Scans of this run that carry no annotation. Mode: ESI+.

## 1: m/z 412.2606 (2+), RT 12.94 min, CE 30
58.0660/3%
59.0502/2%
74.0609/3%
83.0496/100%
84.0813/6%
87.0450/3%
99.0807/3%
102.0552/7%
115.0752/6%
125.0966/2%
127.0754/4%
142.1223/5%
144.1015/38%
145.1060/2%
193.1238/2%
221.1173/2%
239.1282/2%
398.2535/3%

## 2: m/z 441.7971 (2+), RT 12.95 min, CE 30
72.0818/5%
81.0707/2%
83.0496/100%
84.0533/5%
87.0451/2%
89.0605/4%
98.0967/9%
99.0808/4%
113.0602/4%
115.0751/9%
116.1078/15%
127.0761/6%
142.1223/3%
158.1172/85%
159.1217/5%
202.1245/2%
379.1730/3%
407.1671/2%

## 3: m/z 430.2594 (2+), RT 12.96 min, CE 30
71.0863/2%
72.0815/2%
81.0707/1%
83.0495/100%
84.0533/4%
98.0967/3%
99.0808/2%
115.0761/7%
116.0708/4%
127.0756/3%
158.1168/8%
453.2566/2%
466.2838/2%
597.3771/18%
598.3760/5%
701.4124/57%
702.4175/24%
703.4244/5%

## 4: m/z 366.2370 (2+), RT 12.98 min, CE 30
55.0550/2%
72.0816/4%
81.0707/2%
83.0503/100%
84.0534/4%
87.0449/1%
98.0966/7%
99.0808/2%
113.0601/5%
115.0751/6%
116.1077/13%
124.1126/2%
127.0758/5%
142.1223/8%
158.1172/74%
159.1215/5%
416.2646/2%
573.3718/2%

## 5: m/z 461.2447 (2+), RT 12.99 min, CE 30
83.0495/100%
84.0535/11%
89.0605/8%
97.0654/14%
98.0967/10%
99.0808/10%
103.3952/8%
115.0753/11%
116.0710/11%
141.0914/8%
142.2767/8%
158.1172/47%
271.6337/10%
322.1335/24%
449.4764/8%
576.0198/8%
851.0525/8%
871.3047/8%

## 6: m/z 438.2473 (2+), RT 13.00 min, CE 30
71.0863/7%
71.4240/11%
72.0817/8%
75.0265/6%
83.0495/90%
85.1018/5%
98.0966/13%
113.0602/10%
115.0753/7%
116.1075/36%
117.0737/9%
158.1170/100%
159.1214/7%
293.7466/5%
322.1335/9%
717.3972/20%
718.3823/7%
870.2080/5%

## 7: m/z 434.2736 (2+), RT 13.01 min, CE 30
70.7995/8%
71.0863/41%
72.0817/4%
83.0496/100%
85.1017/31%
86.1053/4%
88.0762/4%
89.0605/25%
98.0966/7%
113.0602/4%
115.0753/9%
116.1076/19%
127.0759/6%
149.0231/32%
150.0273/5%
158.1172/95%
159.1214/8%
446.2761/5%

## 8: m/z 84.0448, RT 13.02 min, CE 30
53.0028/1%
55.0552/18%
56.0503/20%
80.0122/1%
84.0454/100%

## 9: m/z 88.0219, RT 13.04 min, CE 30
55.0551/3%
56.0502/5%
60.0818/5%
68.0504/2%
69.0707/10%
70.0657/100%
71.0499/2%
72.9987/10%

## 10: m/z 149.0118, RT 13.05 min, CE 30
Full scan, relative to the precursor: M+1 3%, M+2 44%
69.3903/21%
72.0336/28%
79.7353/21%
84.9603/100%
111.3770/21%

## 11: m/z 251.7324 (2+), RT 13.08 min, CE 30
57.0710/24%
58.0659/3%
69.8730/6%
98.9846/22%
123.1166/3%
140.1425/2%
141.0008/3%
159.1252/6%
195.6713/100%
196.1736/21%
205.1229/4%
219.0494/8%
233.1169/3%
251.7337/19%
320.9796/2%
373.3101/12%
390.3315/24%
391.3346/6%

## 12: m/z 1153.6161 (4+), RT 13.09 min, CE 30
336.2049/20%
341.1460/35%
472.2395/96%
473.2455/21%
571.3126/24%
807.4477/22%
906.4904/23%
1005.5327/31%
1104.6337/44%
1105.6016/32%
1123.6434/41%
1124.6553/24%
1151.6681/100%
1363.7181/21%
1567.7958/22%
1575.8329/67%
1576.8571/54%
1577.8633/32%

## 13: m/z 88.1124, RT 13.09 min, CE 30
56.0502/4%
60.0818/5%
61.0112/2%
68.0504/2%
69.0707/3%
70.0657/100%
71.0692/3%
72.0452/4%
72.9987/14%

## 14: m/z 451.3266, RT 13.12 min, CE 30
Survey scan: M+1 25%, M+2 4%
74.0971/5%
189.1115/1%
227.1275/2%
245.1379/3%
376.2625/100%
377.2614/15%
394.2731/1%

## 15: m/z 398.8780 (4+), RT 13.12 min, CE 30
140.1434/100%
141.1454/7%
545.4898/10%
545.9884/7%
601.5556/15%
602.0583/10%
602.5634/5%
615.0575/4%
657.6113/10%
658.1225/8%
671.1224/4%
950.8310/10%
951.8400/6%
1062.9525/12%
1063.9746/8%
1175.0769/10%
1176.0692/7%
1202.0841/5%

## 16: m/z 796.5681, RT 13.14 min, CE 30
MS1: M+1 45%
376.2626/100%
377.2615/15%
394.2761/1%
421.3181/4%

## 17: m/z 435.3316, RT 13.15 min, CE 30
57.0709/2%
60.0818/100%
61.0849/2%
71.0861/4%
75.0271/1%
85.1018/2%
117.0737/1%
135.0833/1%
376.2619/22%
377.2620/3%

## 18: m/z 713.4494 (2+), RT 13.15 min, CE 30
100.0760/2%
113.0602/7%
115.0752/3%
116.1077/26%
117.1098/2%
127.0758/2%
138.7261/2%
142.1223/3%
158.1171/100%
159.1220/7%
221.1173/2%
337.4363/2%
398.2535/4%
446.2761/3%
447.2792/2%
603.3779/3%
656.6359/2%
744.3203/2%

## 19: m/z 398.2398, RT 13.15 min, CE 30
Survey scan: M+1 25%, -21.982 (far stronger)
58.0660/4%
140.1438/2%
380.2676/1%
398.2384/100%

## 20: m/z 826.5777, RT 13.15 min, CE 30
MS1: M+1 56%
74.0972/3%
376.2627/100%
377.2617/13%
408.2836/1%

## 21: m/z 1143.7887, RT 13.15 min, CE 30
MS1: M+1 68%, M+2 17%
376.2626/100%
377.2616/13%
394.2739/1%
408.2836/1%

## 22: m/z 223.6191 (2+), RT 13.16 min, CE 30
57.0709/2%
140.0701/3%
149.0229/8%
163.1109/3%
165.0546/1%
177.0551/2%
205.1591/1%
207.0308/1%
207.6077/27%
208.1082/4%
216.6121/100%
217.1148/23%
217.6137/1%
223.6203/24%
225.6194/2%
226.0437/8%
227.0241/3%
236.2918/1%

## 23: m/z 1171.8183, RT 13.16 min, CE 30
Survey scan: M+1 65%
125.0157/1%
129.1024/2%
246.8178/1%
376.2625/100%
377.2624/13%
394.2735/2%
408.2837/2%
421.3185/21%
422.3205/1%
492.9596/1%
764.0406/2%

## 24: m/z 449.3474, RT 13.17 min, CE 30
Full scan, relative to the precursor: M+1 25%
74.0971/100%
75.1004/3%
376.2612/5%

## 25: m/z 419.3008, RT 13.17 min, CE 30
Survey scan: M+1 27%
57.0705/2%
71.0863/4%
83.0495/2%
85.1017/2%
149.0230/3%
158.1170/1%
376.2624/100%
377.2612/14%
394.2731/1%

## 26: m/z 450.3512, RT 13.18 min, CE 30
74.0971/43%
75.1004/3%
227.1273/1%
376.2625/100%
394.2741/1%

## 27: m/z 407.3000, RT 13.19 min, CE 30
293.1837/1%
302.1851/1%
376.2625/100%
377.2608/2%
394.2732/1%

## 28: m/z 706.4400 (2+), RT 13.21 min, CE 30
98.0966/13%
100.0760/2%
113.0599/6%
114.0923/1%
115.0752/2%
116.1075/26%
123.0803/2%
127.0758/4%
142.1223/1%
158.1170/100%
159.1213/8%
297.2345/1%
398.2535/2%
416.2623/2%
446.2765/7%
591.3862/2%
603.3779/3%
934.7496/1%

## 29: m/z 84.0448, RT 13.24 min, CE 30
55.0552/15%
56.0503/22%
56.9655/1%
62.9903/1%
69.9767/1%
71.9530/1%
84.0447/100%

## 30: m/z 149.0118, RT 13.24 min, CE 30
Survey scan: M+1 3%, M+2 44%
56.0681/16%
84.9604/100%

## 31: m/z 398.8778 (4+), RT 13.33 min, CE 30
140.1431/100%
141.1478/11%
371.0496/5%
448.0877/5%
485.1233/6%
545.4927/6%
545.9885/5%
601.5527/16%
602.0587/10%
615.0576/5%
657.6089/16%
658.1226/10%
950.8382/10%
1062.9467/14%
1063.9746/8%
1175.0753/8%
1176.1075/9%
1203.1127/5%

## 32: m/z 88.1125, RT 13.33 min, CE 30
56.0502/5%
60.0818/5%
61.0116/2%
69.0707/4%
70.0662/100%
72.9988/12%

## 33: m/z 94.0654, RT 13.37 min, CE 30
53.0394/4%
61.0293/3%
67.0552/5%
82.9628/2%
91.0552/3%
94.0657/100%

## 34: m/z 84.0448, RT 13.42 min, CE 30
53.0032/1%
55.0552/15%
56.0503/20%
56.9655/1%
68.0248/1%
71.9525/1%
74.9513/1%
84.0454/100%

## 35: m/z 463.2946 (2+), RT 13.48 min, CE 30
71.0863/9%
83.0496/100%
84.0535/4%
85.1018/4%
88.0762/4%
89.0604/56%
97.0654/6%
98.0976/5%
99.0443/4%
113.0602/4%
115.0753/4%
116.1078/9%
123.0804/5%
127.0759/8%
142.1221/17%
149.0249/5%
158.1172/19%
246.1713/19%

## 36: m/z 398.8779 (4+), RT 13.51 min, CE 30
140.1429/100%
141.1470/8%
545.4927/7%
546.0005/5%
601.5530/15%
602.0597/13%
602.5634/8%
657.6108/9%
658.1191/11%
658.6193/5%
950.8414/10%
951.8401/5%
1062.9486/11%
1063.9746/9%
1089.9851/6%
1175.0532/10%
1176.1075/8%
1202.0842/5%

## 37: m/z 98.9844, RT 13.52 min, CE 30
55.0552/1%
69.0342/1%
70.0662/1%
71.0499/1%
80.9745/1%
83.0862/2%
98.9845/100%

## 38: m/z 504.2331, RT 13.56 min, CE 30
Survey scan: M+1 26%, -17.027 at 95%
57.0345/1%
58.0659/2%
59.0498/8%
83.0496/1%
83.8783/1%
87.0443/1%
95.9130/1%
97.0654/3%
99.0443/2%
101.0603/1%
123.0804/4%
134.0955/2%
148.0391/9%
164.0355/2%
206.0818/100%
207.0845/5%
219.7824/1%
482.9418/1%

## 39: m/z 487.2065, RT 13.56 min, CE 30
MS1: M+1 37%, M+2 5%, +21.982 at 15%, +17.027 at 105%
57.0345/2%
59.0499/14%
87.0443/1%
117.0918/1%
132.0817/1%
134.0970/5%
148.0394/19%
160.0757/2%
164.0335/2%
206.0819/100%
207.0847/7%

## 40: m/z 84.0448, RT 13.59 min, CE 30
53.0394/1%
55.0552/14%
56.0503/22%
56.9655/1%
84.0454/100%

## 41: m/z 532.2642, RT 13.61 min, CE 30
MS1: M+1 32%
57.0709/8%
58.0659/100%
59.0696/4%
65.0037/3%
97.0645/4%
123.0804/5%
140.1438/91%
141.1470/9%
206.0815/31%
206.9602/3%
484.1116/4%
511.7067/4%

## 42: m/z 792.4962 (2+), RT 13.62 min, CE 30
113.0605/5%
114.0911/1%
115.0752/1%
116.1068/20%
117.1110/1%
127.0760/4%
158.1172/100%
159.1216/6%
210.1479/1%
380.2427/4%
398.2505/7%
399.2579/1%
416.2675/3%
446.2719/3%
555.3640/1%
603.3918/1%
665.4294/2%

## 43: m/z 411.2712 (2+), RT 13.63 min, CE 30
59.0502/2%
69.6514/2%
72.0817/5%
81.0707/2%
83.0496/100%
84.0534/5%
87.0449/2%
89.0606/2%
98.0967/7%
99.0808/2%
113.0601/5%
115.0753/6%
116.1077/16%
126.1274/2%
127.0758/5%
158.1173/66%
159.1217/4%
400.2666/2%

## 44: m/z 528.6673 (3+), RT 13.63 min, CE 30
113.0597/6%
115.0752/1%
116.1072/19%
117.1098/1%
127.0745/3%
142.1223/2%
158.1178/100%
159.1202/6%
380.2466/2%
398.2511/5%
416.2622/5%
417.2710/2%
446.2751/4%
555.3641/2%
573.3802/4%
603.3919/1%
665.4205/3%
666.4311/1%

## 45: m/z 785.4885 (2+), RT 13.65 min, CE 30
113.0605/5%
114.0911/1%
115.0752/1%
116.1069/19%
127.0761/4%
158.1172/100%
159.1215/6%
210.1508/1%
380.2442/3%
398.2503/8%
399.2544/2%
416.2658/3%
434.2822/1%
446.2701/4%
555.3723/2%
573.3801/2%
591.3802/4%
603.3817/3%

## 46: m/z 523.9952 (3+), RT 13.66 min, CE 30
113.0591/6%
116.1070/17%
140.1425/3%
153.0903/3%
158.1178/100%
159.1214/9%
277.2127/3%
336.1934/3%
380.2467/3%
398.2535/5%
416.2623/9%
506.9642/4%
573.3802/4%
591.3862/7%
671.1389/3%
801.3050/3%
851.4293/3%
1123.2543/3%

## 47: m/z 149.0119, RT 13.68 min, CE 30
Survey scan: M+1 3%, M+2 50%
60.0271/14%
84.9605/100%

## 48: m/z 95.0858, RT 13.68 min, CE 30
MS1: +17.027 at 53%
55.0552/18%
60.9209/9%
63.9077/8%
67.0552/80%
70.0646/24%
80.0632/9%
95.0863/100%

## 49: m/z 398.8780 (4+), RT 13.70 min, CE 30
140.1431/100%
141.1470/10%
545.4927/9%
601.5546/8%
602.0587/7%
602.5634/5%
657.6074/12%
658.1226/6%
658.6193/5%
671.1224/5%
923.8146/5%
950.8382/9%
951.8401/5%
1062.9607/13%
1063.9418/8%
1175.0754/10%
1176.1075/8%
1202.0842/4%

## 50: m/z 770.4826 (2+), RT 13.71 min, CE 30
113.0602/6%
114.0923/2%
115.0752/2%
116.1077/21%
123.0803/2%
127.0758/4%
158.1171/100%
159.1213/7%
324.6431/1%
380.2467/2%
398.2535/5%
416.2623/2%
431.6930/1%
446.2761/4%
540.3456/2%
573.3672/2%
577.9916/2%
1008.2337/1%

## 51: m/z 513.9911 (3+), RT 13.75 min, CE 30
107.7363/2%
110.5830/2%
113.0602/7%
116.1076/16%
152.8839/3%
158.1171/100%
159.1214/9%
197.3565/2%
201.2092/2%
329.1952/3%
510.2496/3%
591.3862/5%
925.2545/3%
1207.3191/3%

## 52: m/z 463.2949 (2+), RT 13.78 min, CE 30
70.2507/2%
71.0863/2%
81.0707/3%
83.0496/100%
84.0532/3%
85.0289/3%
89.0604/57%
97.0654/2%
98.0968/2%
99.0807/2%
115.0751/5%
116.1077/7%
124.1125/2%
127.0757/9%
142.1222/20%
158.1169/8%
246.1713/20%
247.1744/3%

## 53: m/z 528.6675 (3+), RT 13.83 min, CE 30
113.0604/6%
114.0911/1%
115.0757/2%
116.1068/20%
117.1098/1%
125.0966/1%
127.0760/3%
142.1223/2%
158.1172/100%
159.1215/8%
380.2466/1%
398.2565/2%
416.2703/1%
446.2721/4%
591.3861/1%
603.3918/1%
665.4290/3%
666.4310/1%

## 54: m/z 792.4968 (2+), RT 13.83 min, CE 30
113.0605/5%
114.0911/1%
115.0756/2%
116.1069/22%
127.0759/3%
142.1222/2%
158.1172/100%
159.1215/7%
193.1238/1%
380.2442/2%
398.2571/3%
416.2632/2%
446.2711/4%
555.3764/1%
603.3861/2%
677.4326/1%

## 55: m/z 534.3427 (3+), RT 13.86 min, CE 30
112.7643/3%
113.0602/4%
113.2714/3%
114.0911/3%
116.1072/21%
122.2531/3%
123.0803/4%
124.2726/4%
127.0745/4%
150.2908/3%
158.1178/100%
159.1195/13%
159.2910/3%
161.7210/4%
249.5208/4%
365.8645/4%
398.2535/4%
446.2671/5%

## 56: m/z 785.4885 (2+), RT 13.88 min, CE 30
113.0604/5%
115.0755/2%
116.1068/19%
127.0759/4%
142.1223/2%
158.1172/100%
159.1215/6%
380.2428/2%
398.2578/3%
416.2667/2%
446.2714/8%
447.2741/2%
522.3544/1%
555.3763/1%
558.3676/1%
573.3702/1%
591.3938/3%
603.3832/4%

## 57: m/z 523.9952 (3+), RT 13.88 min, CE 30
113.0597/5%
115.0752/2%
116.1072/21%
127.0748/4%
142.1223/3%
158.1178/100%
159.1204/7%
380.2467/2%
398.2535/2%
409.1064/1%
416.2623/3%
434.2736/2%
446.2742/6%
506.9642/1%
573.3802/2%
591.3856/9%
592.3968/2%
603.3919/2%

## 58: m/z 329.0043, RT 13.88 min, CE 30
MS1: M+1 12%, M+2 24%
57.0709/2%
58.0659/3%
69.0707/1%
95.0863/2%
97.0654/2%
98.9844/100%
100.9890/1%
109.1014/2%
111.0810/1%
135.1161/1%
174.9927/9%
176.9903/3%

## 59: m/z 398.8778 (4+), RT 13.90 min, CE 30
123.0803/6%
140.1431/100%
141.1470/11%
545.4927/7%
601.5490/17%
602.0587/10%
602.5494/6%
657.6105/10%
658.1226/7%
658.6193/7%
923.8413/4%
950.8382/8%
951.8401/6%
1062.9548/14%
1063.9746/12%
1088.9619/4%
1175.0754/6%
1176.1075/4%

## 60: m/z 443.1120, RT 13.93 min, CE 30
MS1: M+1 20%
58.0659/7%
59.0502/2%
97.0654/3%
121.0290/100%
122.0329/5%
123.0804/5%
131.0341/7%
151.1102/2%
153.0921/2%
173.0984/2%
206.1858/2%
305.0804/3%
349.0683/24%
350.0735/3%
394.7640/2%
425.1006/31%
426.1076/3%
443.1096/34%

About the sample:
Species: Homo sapiens
Acquired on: Agilent 6545 QTOF
This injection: strain: MDA-MB-231; material: breast cancer cells; extract: 80% methanol; genotype: control (empty vector); chromatography: Reversed phase; Agilent InfityLab Poroshell 120 SB-C18 (100 x 2.1mm, 2.7um)
Project: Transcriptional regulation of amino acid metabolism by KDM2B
